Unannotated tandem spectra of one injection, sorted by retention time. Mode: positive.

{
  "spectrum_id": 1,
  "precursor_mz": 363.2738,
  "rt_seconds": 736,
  "mz_values": [121.014, 137.009, 171.013, 153.003, 118.997, 122.012, 267.139, 139.005, 155.021, 233.141, 138.011, 252.155, 104.983, 138.988, 235.145, 123.014, 345.261, 251.148, 122.990, 187.103, 153.968, 285.791, 129.885, 159.000, 239.964, 180.995, 177.003, 250.136],
  "intensity_values": [100, 67, 36, 33, 18, 15, 12, 11, 11, 11, 10, 9, 8, 8, 8, 8, 8, 8, 7, 7, 7, 7, 7, 7, 7, 7, 6, 6]
}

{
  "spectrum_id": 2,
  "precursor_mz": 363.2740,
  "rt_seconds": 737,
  "mz_values": [121.013, 137.008, 171.013, 153.004, 155.022, 138.007, 122.016, 139.004, 249.136, 251.151, 172.008, 267.147, 363.270, 185.139, 267.075, 239.005, 293.988, 126.965, 302.140, 125.000, 104.985, 123.010, 125.064, 193.102, 151.023, 250.998, 261.890, 181.035],
  "intensity_values": [100, 75, 45, 39, 16, 14, 11, 11, 11, 11, 11, 10, 10, 8, 8, 7, 7, 7, 7, 7, 7, 7, 7, 7, 7, 7, 7, 7]
}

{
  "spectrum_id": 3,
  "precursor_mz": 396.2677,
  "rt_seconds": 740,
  "mz_values": [229.159, 379.263, 111.081, 189.004, 331.182, 283.135, 173.010, 174.992, 167.039, 339.193, 181.057, 115.965, 185.013, 199.000, 116.981, 191.000, 158.997, 147.010, 313.170, 187.030, 184.985, 153.088, 195.069, 244.188, 170.994, 257.191, 144.986, 167.009],
  "intensity_values": [100, 80, 61, 45, 42, 41, 37, 36, 36, 36, 34, 31, 30, 28, 28, 27, 26, 25, 25, 24, 23, 23, 23, 23, 22, 21, 21, 21]
}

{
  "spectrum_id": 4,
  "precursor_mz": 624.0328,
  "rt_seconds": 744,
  "mz_values": [622.028, 540.005, 477.989, 393.970, 558.016, 475.993, 455.987, 413.977, 624.030, 415.972, 541.007, 351.962, 331.953, 289.943],
  "intensity_values": [100, 14, 7, 6, 5, 5, 4, 3, 3, 3, 3, 2, 2, 2]
}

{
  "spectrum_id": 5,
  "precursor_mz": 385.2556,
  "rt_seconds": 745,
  "mz_values": [121.013, 137.008, 153.002, 155.020, 123.009, 138.011, 251.148, 233.136, 122.016, 104.985, 122.992, 171.016, 118.998, 154.006, 383.267, 187.003, 267.142, 138.990, 139.007, 129.111, 327.272, 159.009, 173.004, 297.053, 91.989, 171.134, 199.019, 250.144],
  "intensity_values": [100, 81, 71, 31, 27, 23, 23, 22, 19, 17, 17, 17, 14, 14, 12, 12, 11, 11, 11, 11, 10, 10, 10, 10, 10, 10, 10, 9]
}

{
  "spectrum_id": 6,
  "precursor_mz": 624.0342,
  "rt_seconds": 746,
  "mz_values": [622.030, 540.006, 477.988, 393.971, 558.015, 475.996, 455.988, 624.034, 413.977],
  "intensity_values": [100, 13, 5, 4, 4, 3, 2, 2, 2]
}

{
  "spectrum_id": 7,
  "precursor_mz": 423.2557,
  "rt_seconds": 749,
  "mz_values": [174.996, 170.996, 173.011, 189.010, 158.998, 341.203, 185.014, 359.213, 184.989, 195.069, 187.025, 201.000, 213.049, 145.017, 201.026, 181.055, 177.009, 157.016, 186.985, 156.981, 343.195, 116.977, 199.024, 191.005, 176.990, 360.216, 160.988, 357.225],
  "intensity_values": [100, 73, 62, 61, 58, 57, 55, 54, 46, 41, 38, 37, 34, 32, 32, 31, 31, 31, 29, 29, 29, 28, 27, 27, 25, 25, 25, 24]
}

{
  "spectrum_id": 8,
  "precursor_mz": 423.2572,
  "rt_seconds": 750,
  "mz_values": [174.995, 341.207, 170.997, 158.996, 189.008, 173.015, 187.013, 184.991, 157.014, 185.014, 359.210, 160.993, 199.030, 145.016, 177.007, 131.001, 143.005, 191.007, 195.072, 377.218, 199.006, 186.982, 203.024, 213.049, 178.999, 153.025, 343.193, 187.031],
  "intensity_values": [100, 95, 75, 69, 64, 64, 44, 44, 44, 44, 42, 41, 41, 40, 40, 38, 37, 36, 35, 33, 32, 32, 31, 31, 29, 29, 28, 27]
}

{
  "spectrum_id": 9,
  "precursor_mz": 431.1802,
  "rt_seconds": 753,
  "mz_values": [431.180, 416.155, 306.913, 417.149, 365.205, 415.157, 252.946, 418.159, 155.105, 150.009, 203.053, 226.079, 207.141, 266.016, 346.174, 429.330, 178.983, 213.053, 195.002, 295.112, 226.047, 137.059, 206.138, 209.022, 387.319, 211.154, 281.121, 340.150],
  "intensity_values": [100, 8, 7, 7, 6, 6, 6, 6, 5, 5, 5, 5, 5, 5, 5, 5, 5, 5, 5, 5, 5, 5, 5, 5, 5, 5, 5, 5]
}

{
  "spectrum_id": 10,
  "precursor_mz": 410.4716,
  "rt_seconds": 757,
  "mz_values": [410.475, 264.274, 184.072, 242.277, 316.824, 115.964, 173.022, 184.102, 138.989, 133.101, 337.133, 185.076, 341.222, 347.181, 95.086, 214.248, 299.163, 123.133, 225.970, 254.090, 330.968, 174.988, 208.093, 270.235, 357.998, 122.846, 329.241, 375.288],
  "intensity_values": [100, 25, 20, 16, 10, 10, 10, 10, 10, 10, 9, 9, 9, 9, 9, 9, 9, 9, 9, 8, 8, 8, 8, 8, 8, 8, 8, 8]
}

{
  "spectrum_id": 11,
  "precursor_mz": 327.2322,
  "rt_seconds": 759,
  "mz_values": [327.236, 285.280, 286.286, 217.888, 143.951, 215.898, 303.301, 121.097, 151.148, 157.063, 244.874, 253.925, 267.152, 157.160, 237.096, 215.212, 109.102, 125.954, 235.904, 288.111, 134.957, 185.022, 325.250, 105.091, 116.112, 256.265, 98.958, 200.063],
  "intensity_values": [100, 24, 17, 15, 12, 12, 12, 11, 11, 11, 11, 11, 11, 10, 10, 10, 10, 10, 10, 10, 10, 10, 10, 10, 10, 9, 9, 9]
}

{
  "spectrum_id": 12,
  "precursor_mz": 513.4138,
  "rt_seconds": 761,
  "mz_values": [513.413, 229.004, 173.017, 406.810, 245.084, 322.000, 510.547, 218.045, 243.912, 177.108, 339.286, 445.713, 361.810, 322.321, 142.949, 407.769, 226.060, 435.076, 465.518, 256.260, 397.732, 285.788, 445.470, 204.090, 179.027, 271.056, 301.144, 170.978],
  "intensity_values": [100, 6, 6, 6, 5, 4, 4, 4, 4, 4, 4, 4, 4, 4, 4, 4, 4, 4, 4, 3, 3, 3, 3, 3, 3, 3, 3, 3]
}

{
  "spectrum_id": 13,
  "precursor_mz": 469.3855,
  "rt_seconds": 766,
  "mz_values": [469.385, 178.016, 182.048, 313.308, 187.017, 121.102, 282.128, 189.017, 177.155, 279.972, 144.026, 377.121, 147.007, 344.190, 466.530, 279.224, 323.162, 412.893, 288.059, 300.142, 323.251, 323.007, 385.228, 116.973, 206.758, 217.899, 229.174, 377.743],
  "intensity_values": [100, 11, 8, 8, 8, 7, 7, 7, 7, 7, 7, 6, 6, 6, 6, 6, 6, 6, 6, 6, 6, 6, 6, 6, 6, 6, 6, 6]
}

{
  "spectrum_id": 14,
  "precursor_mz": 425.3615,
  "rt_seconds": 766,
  "mz_values": [425.359, 116.975, 174.994, 158.998, 160.989, 184.981, 128.981, 173.013, 189.006, 176.989, 98.975, 152.998, 169.038, 132.998, 181.057, 213.019, 243.076, 140.003, 187.026, 259.083, 170.992, 172.991, 201.001, 185.012, 140.984, 186.981, 225.094, 205.045],
  "intensity_values": [100, 21, 18, 17, 16, 14, 13, 11, 11, 11, 11, 11, 11, 10, 9, 9, 9, 9, 9, 8, 8, 8, 8, 8, 8, 8, 8, 7]
}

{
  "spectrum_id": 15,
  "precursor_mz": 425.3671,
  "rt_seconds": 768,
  "mz_values": [425.369, 172.995, 167.041, 195.074, 174.998, 343.188, 189.005, 130.998, 186.979, 142.998, 158.998, 184.992, 192.007, 341.204, 154.996, 160.992, 177.008, 171.045, 247.099, 171.000, 157.021, 243.095, 181.005, 181.051, 190.011, 116.986, 144.994, 143.980],
  "intensity_values": [100, 14, 14, 12, 11, 10, 10, 9, 9, 9, 9, 8, 8, 8, 8, 8, 8, 8, 8, 7, 7, 7, 7, 7, 7, 7, 7, 6]
}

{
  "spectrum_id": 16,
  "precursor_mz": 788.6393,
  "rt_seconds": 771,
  "mz_values": [184.077, 605.560, 603.543, 185.083, 606.564, 604.553, 788.628, 786.618, 341.316, 135.122, 125.000, 352.285, 186.082, 123.116],
  "intensity_values": [100, 19, 12, 8, 7, 5, 4, 4, 4, 3, 3, 3, 2, 2]
}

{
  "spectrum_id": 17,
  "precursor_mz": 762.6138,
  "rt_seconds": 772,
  "mz_values": [184.078, 185.083, 125.004, 762.620, 760.602, 578.516, 313.277, 760.562, 322.361, 352.301, 121.108, 139.157, 468.570, 577.533, 421.230, 759.587, 239.248, 395.986, 231.973, 404.810, 82.870, 109.888, 337.349, 387.243, 565.950, 342.778, 186.074, 443.938],
  "intensity_values": [100, 12, 11, 9, 7, 5, 5, 4, 4, 4, 3, 3, 3, 3, 3, 3, 3, 3, 3, 3, 3, 3, 3, 3, 3, 3, 3, 3]
}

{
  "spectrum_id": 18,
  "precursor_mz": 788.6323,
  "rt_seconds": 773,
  "mz_values": [184.078, 605.560, 603.545, 788.637, 185.080, 606.561, 604.541, 352.294, 786.606, 339.288, 267.272, 95.085, 121.103, 186.082, 607.577, 137.152, 125.001],
  "intensity_values": [100, 25, 12, 9, 8, 6, 6, 5, 5, 3, 3, 3, 2, 2, 2, 2, 2]
}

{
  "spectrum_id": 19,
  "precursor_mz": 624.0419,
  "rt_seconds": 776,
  "mz_values": [622.039, 540.015, 477.997, 558.023, 393.976, 476.001, 413.982, 455.993, 624.041, 331.959, 415.979, 541.017, 351.966],
  "intensity_values": [100, 17, 6, 6, 5, 5, 4, 3, 3, 3, 3, 2, 2]
}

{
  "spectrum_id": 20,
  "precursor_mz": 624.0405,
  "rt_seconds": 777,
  "mz_values": [622.037, 540.013, 558.022, 477.992, 475.999, 624.042, 455.991, 393.975, 415.979, 413.981, 331.957, 541.016],
  "intensity_values": [100, 15, 6, 6, 4, 4, 3, 3, 3, 3, 2, 2]
}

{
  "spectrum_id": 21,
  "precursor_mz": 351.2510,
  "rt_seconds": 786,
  "mz_values": [284.292, 264.262, 311.263, 153.022, 123.056, 181.046, 133.087, 197.086, 225.095, 179.003, 193.104, 172.172, 336.090, 293.204, 179.136, 213.139, 291.285, 195.874, 309.172, 331.344, 191.132, 285.287, 151.117, 245.212, 280.263, 300.775, 182.042, 209.084],
  "intensity_values": [100, 32, 29, 26, 20, 20, 20, 20, 20, 19, 19, 19, 19, 18, 18, 18, 18, 17, 17, 17, 16, 16, 16, 16, 16, 16, 15, 15]
}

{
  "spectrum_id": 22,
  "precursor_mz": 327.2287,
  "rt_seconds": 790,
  "mz_values": [327.233, 215.893, 256.278, 180.199, 177.167, 229.901, 149.140, 246.902, 187.103, 111.081, 253.150, 221.857, 165.165, 165.107, 199.116, 294.036, 107.082, 119.086, 235.898, 155.028, 255.223, 267.286, 312.319, 236.886, 261.903, 201.035, 230.863, 244.183],
  "intensity_values": [100, 17, 13, 13, 13, 12, 12, 12, 11, 11, 11, 11, 11, 10, 10, 10, 10, 10, 10, 10, 10, 10, 10, 10, 10, 10, 10, 10]
}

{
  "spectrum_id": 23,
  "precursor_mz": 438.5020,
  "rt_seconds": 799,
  "mz_values": [438.503, 209.044, 436.332, 270.324, 394.429, 306.163, 193.053, 269.145, 386.296, 130.163, 157.031, 109.983, 167.984, 243.875, 195.047, 303.799, 112.995, 377.988, 144.998, 151.034, 313.183, 158.993, 123.115, 270.108, 150.032, 189.166, 320.995, 210.048],
  "intensity_values": [100, 22, 18, 17, 14, 13, 12, 12, 12, 12, 12, 11, 11, 11, 11, 11, 11, 11, 10, 10, 10, 10, 10, 10, 10, 10, 10, 10]
}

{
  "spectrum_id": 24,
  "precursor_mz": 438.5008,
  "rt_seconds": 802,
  "mz_values": [438.504, 193.051, 184.069, 195.056, 309.105, 205.202, 212.049, 195.993, 211.049, 214.248, 315.149, 194.052, 209.051, 339.151, 403.481, 113.022, 133.007, 240.081, 253.080, 305.325, 324.186, 152.997, 397.431, 395.128, 91.055, 145.981, 323.169, 133.098],
  "intensity_values": [100, 19, 16, 16, 14, 14, 13, 12, 11, 11, 11, 11, 11, 11, 11, 11, 11, 11, 11, 11, 11, 11, 10, 10, 10, 10, 10, 10]
}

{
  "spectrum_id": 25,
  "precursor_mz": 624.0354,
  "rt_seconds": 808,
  "mz_values": [622.029, 540.005, 477.989, 558.014, 455.985, 393.969, 475.992, 415.971, 624.034, 331.952],
  "intensity_values": [100, 12, 7, 4, 4, 3, 3, 2, 2, 2]
}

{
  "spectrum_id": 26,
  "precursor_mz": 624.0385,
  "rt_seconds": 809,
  "mz_values": [622.034, 540.010, 477.993, 558.019, 393.973, 475.993, 455.989, 624.039, 413.980, 415.974],
  "intensity_values": [100, 13, 6, 5, 3, 3, 3, 3, 2, 2]
}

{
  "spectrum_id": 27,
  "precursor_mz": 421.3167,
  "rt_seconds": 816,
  "mz_values": [421.315, 365.254, 309.190, 366.258, 149.025, 367.254, 391.270, 98.964, 158.997, 98.984, 114.090, 171.000, 383.218, 418.812, 159.123, 215.152, 86.037, 184.991, 119.966, 184.078, 151.051, 232.132, 194.007, 252.879, 310.187, 310.685, 172.067, 181.048],
  "intensity_values": [100, 24, 13, 12, 11, 6, 5, 5, 4, 4, 4, 4, 4, 4, 4, 4, 4, 4, 4, 4, 4, 4, 3, 3, 3, 3, 3, 3]
}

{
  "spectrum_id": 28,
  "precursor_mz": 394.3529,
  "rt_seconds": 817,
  "mz_values": [394.353, 134.098, 322.260, 323.266, 324.266, 135.100, 184.077, 149.027, 174.993, 170.099, 199.009, 349.235, 250.191, 379.319, 323.216, 250.152, 251.179],
  "intensity_values": [100, 21, 8, 5, 3, 2, 1, 1, 1, 1, 1, 1, 1, 1, 1, 1, 1]
}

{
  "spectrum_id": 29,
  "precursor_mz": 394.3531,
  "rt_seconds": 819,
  "mz_values": [394.353, 134.099, 322.258, 323.265, 135.100, 324.270, 251.169],
  "intensity_values": [100, 23, 7, 6, 3, 2, 1]
}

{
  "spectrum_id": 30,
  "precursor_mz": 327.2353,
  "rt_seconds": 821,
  "mz_values": [327.238, 220.870, 158.969, 256.308, 159.118, 284.303, 109.101, 193.193, 143.087, 325.173, 115.963, 121.103, 210.891, 167.855, 239.167, 157.109, 225.078, 231.893, 118.056, 135.119, 165.165, 207.069, 215.914, 187.125, 255.872, 130.999, 211.090, 211.136],
  "intensity_values": [100, 15, 14, 14, 13, 13, 11, 11, 11, 11, 10, 10, 9, 9, 9, 9, 9, 9, 9, 9, 9, 9, 9, 8, 8, 8, 8, 8]
}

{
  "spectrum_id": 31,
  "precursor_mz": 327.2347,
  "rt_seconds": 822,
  "mz_values": [327.233, 325.215, 239.159, 235.908, 103.007, 110.108, 249.135, 95.089, 256.887, 183.087, 234.909, 281.097, 139.071, 192.870, 191.190, 243.882, 80.102, 98.956, 230.862, 278.978, 246.207, 284.303, 211.116, 285.191, 207.149, 210.882, 224.167, 240.871],
  "intensity_values": [100, 16, 15, 14, 11, 11, 11, 11, 10, 10, 10, 10, 9, 9, 9, 9, 9, 9, 9, 9, 9, 9, 8, 8, 8, 8, 8, 8]
}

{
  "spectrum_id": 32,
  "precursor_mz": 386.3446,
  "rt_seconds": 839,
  "mz_values": [386.347, 371.317, 287.226, 107.084, 116.056, 384.429, 313.209, 372.333, 323.115, 324.324, 149.126, 295.255, 174.109, 185.131, 373.333, 281.177, 367.327, 202.172, 229.041, 129.052, 91.060, 325.101, 171.124, 373.947, 197.139, 243.150, 163.168, 306.251],
  "intensity_values": [100, 14, 8, 8, 6, 6, 5, 5, 5, 5, 5, 5, 5, 5, 5, 5, 5, 5, 5, 5, 4, 4, 4, 4, 4, 4, 4, 4]
}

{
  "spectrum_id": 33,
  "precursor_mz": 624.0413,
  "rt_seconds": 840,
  "mz_values": [622.039, 540.014, 477.996, 558.024, 393.976, 455.994, 476.000, 415.979, 624.044, 413.981, 331.959],
  "intensity_values": [100, 12, 6, 5, 4, 3, 3, 3, 3, 2, 2]
}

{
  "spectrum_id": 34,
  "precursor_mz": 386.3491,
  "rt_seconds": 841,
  "mz_values": [386.350, 137.132, 267.209, 171.124, 94.071, 303.312, 338.361, 153.133, 321.306, 153.007, 384.363, 93.067, 186.981, 273.221, 287.327, 282.288, 115.972, 151.115, 332.052, 322.330, 339.171, 126.971, 116.965, 294.835, 295.939, 128.114, 342.293, 191.187],
  "intensity_values": [100, 19, 18, 18, 17, 17, 17, 16, 16, 16, 16, 16, 15, 15, 15, 15, 15, 14, 14, 14, 14, 14, 13, 13, 13, 13, 13, 13]
}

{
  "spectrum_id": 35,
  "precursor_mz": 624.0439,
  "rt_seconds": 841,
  "mz_values": [622.039, 540.013, 477.996, 558.024, 393.976, 476.001, 455.992, 413.983, 624.044, 415.978],
  "intensity_values": [100, 13, 6, 4, 4, 3, 3, 3, 3, 2]
}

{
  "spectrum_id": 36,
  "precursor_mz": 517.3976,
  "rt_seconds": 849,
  "mz_values": [195.004, 179.004, 197.017, 164.990, 514.434, 179.032, 291.130, 165.990, 515.372, 213.008, 215.004, 180.002, 193.030, 196.980, 210.983, 325.134, 229.002, 198.998, 370.129, 178.142, 181.948, 223.034, 295.126, 181.983, 309.153, 211.098, 180.979, 282.940],
  "intensity_values": [100, 59, 46, 39, 30, 30, 23, 22, 22, 21, 21, 21, 20, 19, 18, 18, 18, 17, 16, 15, 15, 15, 15, 14, 14, 14, 14, 14]
}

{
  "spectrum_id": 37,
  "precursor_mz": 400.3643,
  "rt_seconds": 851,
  "mz_values": [400.365, 398.323, 384.335, 355.208, 116.976, 159.969, 353.971, 188.015, 373.955, 167.156, 230.160, 185.014, 274.939, 131.988, 266.940, 287.250, 369.865, 281.824, 260.125, 279.224, 290.019, 341.099, 355.950, 376.954, 117.961, 235.122, 276.947, 256.973],
  "intensity_values": [100, 4, 4, 4, 4, 3, 3, 3, 3, 3, 3, 3, 3, 3, 3, 3, 3, 3, 3, 3, 3, 3, 3, 3, 3, 3, 3, 3]
}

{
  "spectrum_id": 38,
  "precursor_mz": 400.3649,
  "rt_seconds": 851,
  "mz_values": [400.361, 188.910, 331.954, 259.198, 373.982, 384.330, 316.971, 189.017, 268.934, 190.910, 116.983, 245.191, 305.250, 233.085, 193.164, 119.084, 191.176, 173.132, 240.033, 191.902, 203.129, 244.923, 274.152, 179.001, 192.002, 337.993, 339.003, 252.933],
  "intensity_values": [100, 6, 6, 5, 5, 5, 4, 4, 4, 4, 4, 4, 4, 4, 4, 3, 3, 3, 3, 3, 3, 3, 3, 3, 3, 3, 3, 3]
}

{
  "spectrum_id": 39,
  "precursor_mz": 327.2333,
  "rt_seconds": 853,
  "mz_values": [327.234, 115.965, 233.911, 284.297, 325.222, 307.232, 220.868, 256.934, 270.327, 239.143, 175.001, 202.872, 107.087, 251.918, 186.233, 192.884, 235.889, 253.919, 238.879, 230.146, 189.881, 218.970, 242.874, 178.097, 158.987, 240.168, 210.883, 98.964],
  "intensity_values": [100, 20, 14, 14, 13, 9, 9, 9, 9, 9, 9, 8, 8, 8, 8, 8, 8, 8, 8, 8, 7, 7, 7, 7, 7, 7, 7, 7]
}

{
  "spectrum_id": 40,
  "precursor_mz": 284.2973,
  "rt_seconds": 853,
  "mz_values": [192.874, 284.297, 115.963, 233.902, 145.100, 228.896, 159.117, 129.072, 163.106, 243.898, 134.110, 177.126, 240.183, 230.877, 178.957, 210.884, 100.082, 98.968, 255.185, 269.234, 126.992, 135.122, 149.178, 111.116, 135.101, 172.873, 130.129, 133.105],
  "intensity_values": [100, 72, 64, 51, 49, 48, 43, 42, 42, 42, 42, 41, 39, 39, 36, 36, 34, 34, 34, 33, 31, 31, 31, 30, 30, 30, 29, 29]
}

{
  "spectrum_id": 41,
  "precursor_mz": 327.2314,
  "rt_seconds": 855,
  "mz_values": [327.234, 192.875, 215.887, 220.872, 217.906, 235.891, 109.107, 239.163, 261.901, 237.999, 243.893, 173.129, 190.112, 238.885, 198.186, 98.983, 103.077, 181.162, 209.100, 221.879, 211.111, 235.220, 325.218, 106.024, 281.191, 230.868, 251.056, 194.870],
  "intensity_values": [100, 16, 16, 13, 13, 13, 11, 11, 11, 10, 10, 10, 9, 9, 9, 9, 9, 9, 9, 9, 9, 9, 9, 9, 9, 8, 8, 8]
}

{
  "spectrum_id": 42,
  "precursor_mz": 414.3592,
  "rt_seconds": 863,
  "mz_values": [414.361, 396.281, 201.156, 177.165, 171.002, 297.127, 353.179, 184.043, 287.294, 201.037, 263.119, 375.023, 398.252, 246.180, 343.121, 351.250, 119.079, 138.005, 188.069, 287.132, 288.214, 395.284, 373.224, 107.044, 235.126, 162.985, 244.157, 399.334],
  "intensity_values": [100, 7, 6, 6, 6, 5, 5, 5, 5, 5, 5, 5, 5, 5, 5, 5, 4, 4, 4, 4, 4, 4, 4, 4, 4, 4, 4, 4]
}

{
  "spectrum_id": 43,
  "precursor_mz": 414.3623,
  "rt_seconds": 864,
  "mz_values": [414.367, 398.312, 279.911, 251.046, 244.153, 171.006, 253.091, 227.090, 329.211, 396.289, 295.213, 369.148, 227.015, 122.985, 249.138, 303.245, 306.188, 385.132, 236.245, 326.201, 194.149, 367.306, 412.286, 187.137, 236.000, 371.163, 324.158, 327.182],
  "intensity_values": [100, 11, 11, 9, 9, 9, 9, 8, 8, 8, 8, 7, 7, 7, 7, 7, 7, 7, 6, 6, 6, 6, 6, 6, 6, 6, 6, 6]
}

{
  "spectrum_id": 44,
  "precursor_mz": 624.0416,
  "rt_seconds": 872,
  "mz_values": [622.038, 540.014, 477.996, 558.027, 393.975, 476.000, 413.982, 624.040, 455.994, 331.960, 415.978, 541.015, 351.965],
  "intensity_values": [100, 14, 6, 6, 4, 4, 3, 3, 3, 3, 2, 2, 2]
}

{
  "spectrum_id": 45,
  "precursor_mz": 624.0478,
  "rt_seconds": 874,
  "mz_values": [622.044, 540.016, 478.000, 558.029, 476.001, 455.995, 413.989, 393.980, 415.979, 289.948, 331.962, 624.046, 541.019, 351.967],
  "intensity_values": [100, 16, 7, 6, 4, 4, 4, 4, 4, 3, 3, 3, 2, 2]
}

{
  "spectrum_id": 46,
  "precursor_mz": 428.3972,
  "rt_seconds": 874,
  "mz_values": [428.396, 267.107, 412.355, 413.361, 426.375, 425.374, 245.937, 219.143, 127.156, 171.047, 279.060, 411.301, 421.394, 185.052, 205.116, 175.116, 188.011, 199.031, 172.000, 174.993, 342.973, 395.699, 422.034, 261.079, 160.968, 295.155, 369.138, 207.067],
  "intensity_values": [100, 8, 7, 7, 7, 6, 5, 5, 5, 5, 5, 5, 5, 5, 5, 5, 5, 5, 4, 4, 4, 4, 4, 4, 4, 4, 4, 4]
}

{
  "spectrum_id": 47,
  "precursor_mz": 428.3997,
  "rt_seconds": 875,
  "mz_values": [428.400, 412.381, 165.039, 155.994, 199.040, 425.390, 340.205, 409.428, 426.310, 328.076, 142.090, 208.171, 339.168, 339.204, 194.128, 261.081, 368.227, 174.095, 300.256, 314.118, 386.240, 423.303, 310.815, 240.042, 165.128, 244.184, 311.295, 195.001],
  "intensity_values": [100, 5, 5, 4, 4, 4, 4, 3, 3, 3, 3, 3, 3, 3, 3, 3, 3, 3, 3, 3, 3, 3, 3, 3, 3, 3, 3, 3]
}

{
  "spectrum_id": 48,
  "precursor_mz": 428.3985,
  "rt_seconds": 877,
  "mz_values": [428.401, 181.056, 229.059, 286.210, 119.088, 213.035, 241.044, 392.075, 229.158, 159.065, 177.170, 245.188, 371.190, 171.930, 223.111, 243.057, 250.102, 250.923, 133.068, 184.194, 288.204, 338.195, 124.965, 167.011, 178.030, 302.240, 359.277, 388.760],
  "intensity_values": [100, 10, 9, 9, 8, 8, 8, 8, 8, 8, 7, 7, 7, 7, 7, 7, 7, 7, 7, 7, 7, 7, 7, 7, 7, 7, 6, 6]
}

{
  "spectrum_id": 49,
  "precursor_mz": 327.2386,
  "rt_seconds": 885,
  "mz_values": [327.240, 220.879, 115.963, 245.888, 238.883, 233.907, 325.221, 325.357, 170.004, 256.901, 133.082, 243.893, 283.168, 189.017, 212.882, 239.153, 268.202, 117.963, 235.893, 252.915, 209.138, 234.907, 91.925, 185.001, 152.995, 223.174, 235.098, 197.891],
  "intensity_values": [100, 15, 15, 14, 13, 13, 11, 11, 11, 11, 10, 10, 10, 10, 10, 10, 10, 10, 10, 10, 9, 9, 9, 9, 9, 9, 9, 9]
}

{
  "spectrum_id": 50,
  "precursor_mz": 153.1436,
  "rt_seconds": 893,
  "mz_values": [153.142, 110.085, 125.109, 94.907, 111.096, 126.114, 96.892, 124.096, 96.078, 136.050, 123.100, 112.100],
  "intensity_values": [100, 13, 13, 11, 10, 9, 9, 9, 8, 8, 8, 7]
}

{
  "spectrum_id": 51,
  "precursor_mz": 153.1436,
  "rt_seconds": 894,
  "mz_values": [153.143, 111.095, 96.085, 125.115, 110.037, 92.908, 137.106, 98.085, 123.106, 112.096, 107.075, 95.062, 149.098],
  "intensity_values": [100, 13, 12, 10, 9, 9, 9, 8, 7, 7, 6, 6, 5]
}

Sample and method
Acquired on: maXis
Run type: blank
Method: aqueous extract, maXis
Study: Human dataset
